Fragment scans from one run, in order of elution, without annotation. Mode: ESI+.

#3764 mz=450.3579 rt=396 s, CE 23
145.8499 999
360.9246 970
118.1167 955
298.1966 938
65.8993 929
193.0718 848

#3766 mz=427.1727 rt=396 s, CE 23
427.1725 999
277.1174 53
50.9191 46
212.7685 46

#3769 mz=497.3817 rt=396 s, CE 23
497.3820 999
69.0230 160
145.0744 150
357.4349 121

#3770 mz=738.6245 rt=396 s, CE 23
738.6235 999
330.7005 29
80.9477 23
247.7226 21

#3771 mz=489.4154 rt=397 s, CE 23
433.2512 999
489.4154 608
418.9955 484
377.1899 360
376.9283 333
249.9450 311
60.0718 280

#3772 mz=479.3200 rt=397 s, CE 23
202.0657 999
123.9429 665
113.0657 661
222.8953 626
77.8908 594

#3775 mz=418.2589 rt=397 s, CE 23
208.2171 999
196.1494 949
153.0987 932
205.2417 898
86.0264 895
248.2221 823

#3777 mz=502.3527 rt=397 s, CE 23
299.0614 999
415.0366 817
281.0506 665
199.0540 623
238.9510 608
208.8788 602
83.9364 559

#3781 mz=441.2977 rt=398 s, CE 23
441.2965 999
234.8980 42
182.7935 40
164.0525 36

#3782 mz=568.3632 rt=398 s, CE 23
202.0888 999
529.0431 642
418.9518 624
65.0638 601
398.7534 513

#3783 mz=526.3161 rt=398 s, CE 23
327.2002 999
150.8545 881
369.0031 877
131.0058 782

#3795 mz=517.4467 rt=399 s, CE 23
202.0658 999
435.9180 568
514.8746 564
78.0118 531

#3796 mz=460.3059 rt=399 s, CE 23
419.3268 999
108.9829 932
232.2428 896
156.9191 858
120.8964 858
126.9979 851

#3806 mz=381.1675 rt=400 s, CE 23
381.1672 999
240.8205 17
103.0019 17
84.9351 16
104.0243 16

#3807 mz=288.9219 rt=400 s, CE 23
220.9350 999
90.9767 956
195.8027 397

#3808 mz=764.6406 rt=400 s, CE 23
764.6396 999
500.3943 41
102.1276 33
80.9479 24
572.0272 19
347.6818 18
429.1497 16
721.4537 15
612.0542 14
519.8132 14
450.9671 14
273.7440 14
84.8704 14

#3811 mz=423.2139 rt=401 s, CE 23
423.2141 999
202.0658 43
202.1545 22
401.2614 22
367.3825 22
178.9921 21
99.9755 20

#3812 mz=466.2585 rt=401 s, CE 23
328.9200 999
412.8060 995
401.9575 955
75.1022 911

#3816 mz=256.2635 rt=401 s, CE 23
256.2632 999
256.1854 8

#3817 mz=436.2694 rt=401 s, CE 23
193.9215 999
198.8906 899
220.1067 871
74.9060 794

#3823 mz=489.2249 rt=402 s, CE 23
489.2252 999
433.2510 49
377.1884 44
394.9790 21
289.2672 21
105.1258 20
254.7802 19
458.0831 18

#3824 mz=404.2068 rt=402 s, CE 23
96.8637 999
80.9215 902
336.3770 894
55.0842 872
141.9216 771

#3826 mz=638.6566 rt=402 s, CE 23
537.5342 999
365.2318 458
337.7639 300
426.4065 280
274.2794 266
342.0542 265

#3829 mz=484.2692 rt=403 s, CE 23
484.2743 999
399.1776 139
89.0596 127
423.6532 103
298.9155 101
467.3557 97
300.7504 96
92.0878 96

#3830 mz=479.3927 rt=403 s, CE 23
186.7943 999
121.9228 913
212.1072 871

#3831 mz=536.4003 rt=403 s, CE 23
536.4000 999
299.3058 152
299.0614 117
503.1057 71
282.2787 63
281.2947 56
415.0364 53
167.0556 33
281.0502 29
263.7432 25
278.9985 24
359.0287 23
71.0525 22
99.1204 22
384.8859 21
87.9751 19

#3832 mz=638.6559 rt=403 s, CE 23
202.0889 999
538.5387 643
80.9478 592
270.7792 576
405.3208 558
525.2326 537
537.5292 516
456.2976 470
148.0198 457
97.9019 452

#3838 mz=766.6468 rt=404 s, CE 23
766.6460 999
502.4011 34
501.3967 32
184.0736 14
212.1924 13
687.4898 13
561.4731 12
673.4760 11
380.3651 11
233.9609 10

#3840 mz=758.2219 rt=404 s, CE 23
299.0617 999
429.0881 515
503.1074 499
415.0363 386
355.0699 372
359.0285 372
281.0510 261
239.0953 219
149.0450 120
167.0557 97
225.0425 90
221.0851 84
295.1034 82
341.0184 77
758.2188 75
369.1228 54
184.0731 49
202.0657 48
312.0209 36
313.1145 32
155.8274 32
105.8648 32

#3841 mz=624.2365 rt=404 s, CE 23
295.1033 999
234.9593 869
344.8246 854
69.9392 806
176.8566 760
130.1274 723
71.0410 705

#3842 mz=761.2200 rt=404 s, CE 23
184.0731 999
299.0620 265
301.0594 201
432.0898 133
300.0631 124
356.0717 119
282.0523 112
342.0156 109
221.0834 103
431.0838 98
141.8850 94
185.1652 94
451.0327 92
89.8905 90
226.1142 88
267.7161 85
163.1864 85
166.1218 79

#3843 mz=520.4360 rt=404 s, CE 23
480.1722 999
88.9782 971
387.7030 969
470.5565 914

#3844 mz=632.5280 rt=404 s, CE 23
102.1277 999
531.4066 814
187.9248 569
69.0423 550
222.0446 550

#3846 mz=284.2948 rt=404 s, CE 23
284.2946 999

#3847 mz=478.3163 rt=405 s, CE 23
381.3858 999
318.7849 976
71.9993 842
242.9538 815
236.1073 792

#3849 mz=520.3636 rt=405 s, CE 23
272.8767 999
178.9003 899
331.9898 879
310.0016 832

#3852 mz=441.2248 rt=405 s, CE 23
441.2247 999
328.0866 12

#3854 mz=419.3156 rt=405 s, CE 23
363.1710 999
344.1848 510
210.8008 470
87.9989 454
89.0545 440
121.8856 430
343.7231 426
77.9717 414
272.2677 404
219.8560 398

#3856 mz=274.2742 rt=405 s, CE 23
274.2739 999
202.0655 83
107.3860 50
144.9274 49
130.7551 44
265.4584 42

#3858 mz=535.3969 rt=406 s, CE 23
535.3964 999
369.2998 6

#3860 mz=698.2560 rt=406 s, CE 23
295.1038 999
239.0943 925
369.1228 842
313.1129 626
299.0621 558
166.0027 543
344.6886 474
238.7781 452
86.9160 431
148.9552 431
343.7552 426
114.9149 425
236.2224 409
164.9217 406
106.1440 400
340.9782 379

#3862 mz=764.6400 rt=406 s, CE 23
227.9540 999
184.0736 989
80.9476 961
733.1487 896
277.7930 840

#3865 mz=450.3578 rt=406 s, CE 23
339.8797 999
450.3619 951
114.0677 867
90.8594 824
139.9584 809
288.9736 769

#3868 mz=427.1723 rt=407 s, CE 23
427.1731 999
221.0444 52
195.7901 49

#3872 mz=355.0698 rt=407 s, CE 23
355.0698 999
285.0094 203
202.0889 76
234.8156 50
189.1876 44
241.8217 42
264.2579 39
82.8999 39
167.8028 38

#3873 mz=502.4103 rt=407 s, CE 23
415.0374 999
299.0628 852
149.0449 506
281.0517 442
489.6829 424
69.9028 417
104.9759 402
452.3350 383
295.8604 339

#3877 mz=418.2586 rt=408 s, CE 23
390.3956 999
154.8766 920
242.9953 882
189.8324 841

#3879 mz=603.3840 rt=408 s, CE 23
202.0889 999
535.3972 890
306.9570 565
462.2395 559
218.9049 554
300.0609 538
103.9339 481
88.9778 474

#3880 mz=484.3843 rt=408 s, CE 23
120.1558 999
298.2559 979
234.7407 880

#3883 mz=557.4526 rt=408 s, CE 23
202.0888 999
202.0660 842
361.3422 554
102.9208 515
108.9493 500
461.1242 477
216.9685 453

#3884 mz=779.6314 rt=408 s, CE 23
184.0734 999
779.6320 290
428.8029 76
304.3484 64
409.3932 62

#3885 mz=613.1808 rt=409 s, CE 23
357.0682 999
356.0703 910
358.0685 737
355.0694 605
288.9839 380
133.1611 351
302.0605 343

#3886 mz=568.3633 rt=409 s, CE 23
98.1049 999
347.0565 982
74.9684 979
254.8233 977
123.9720 968
110.0044 945
503.9141 901
70.0549 866
68.0742 834

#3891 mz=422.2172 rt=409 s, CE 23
83.9425 999
400.7896 992
54.8915 983
254.8917 915
352.3415 907
346.0111 905

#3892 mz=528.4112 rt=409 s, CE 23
266.1746 999
511.3839 473
133.0856 412
204.9854 388
72.9823 335
448.6935 309
382.8402 296
89.0593 288
99.0547 268
376.1120 264
111.0042 260

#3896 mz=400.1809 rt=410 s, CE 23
400.1812 999
329.7953 34
266.2893 32
270.0835 30
112.0735 29
100.9659 28
332.1887 28
267.2534 28
105.1447 25

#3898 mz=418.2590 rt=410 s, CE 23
180.8863 999
363.1084 797
259.7936 772
242.0452 759
382.0464 757
204.9091 746

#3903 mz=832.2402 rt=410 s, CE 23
355.0699 999
356.0704 640
202.0889 223
416.0357 178
239.0961 163
300.0624 161
226.0704 157
299.0633 145
127.1544 137
281.0521 131

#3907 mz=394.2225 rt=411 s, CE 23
209.1172 999
154.0101 873
318.8033 846
60.9178 815
118.0035 773
327.8911 725

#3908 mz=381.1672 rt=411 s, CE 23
381.1672 999
173.1404 21
88.9782 21
275.8320 20
78.1109 19
331.7869 19
125.0966 18
289.1778 17
88.8620 17

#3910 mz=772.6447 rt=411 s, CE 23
772.6457 999
369.1224 67
256.8466 57
239.0936 57
295.1038 57
180.2110 47
221.0841 46
176.9260 46
104.0123 42
165.9830 39

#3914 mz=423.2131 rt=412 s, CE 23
423.2141 999
89.0598 30
121.3825 26
60.2206 25
130.5853 25
181.4266 24
99.5905 24
59.6551 22
81.2433 22
132.6302 22
60.4835 18

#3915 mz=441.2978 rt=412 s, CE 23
441.2960 999
208.0667 62
151.1295 62
270.2271 61
395.0619 58
289.3409 57

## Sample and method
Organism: Homo sapiens
Acquired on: Thermo Orbitrap Exploris 240
Study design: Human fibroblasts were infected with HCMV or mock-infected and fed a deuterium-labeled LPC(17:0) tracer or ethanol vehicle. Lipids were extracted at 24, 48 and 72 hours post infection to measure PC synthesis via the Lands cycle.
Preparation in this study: Cells washed with PBS, scraped in cold 50% methanol, lipids extracted twice with chloroform, dried, resuspended in methanol:chloroform:isopropanol 1:1:1; reverse-phase C18 UHPLC, Orbitrap Exploris 240, positive mode, full scan with dd-MS2.
Sample: time: 48 hours post infection; material: cultured fibroblast cells; strain: HFF-hTERT fibroblasts; treatment: HCMV infection (TB40/E-GFP)
Data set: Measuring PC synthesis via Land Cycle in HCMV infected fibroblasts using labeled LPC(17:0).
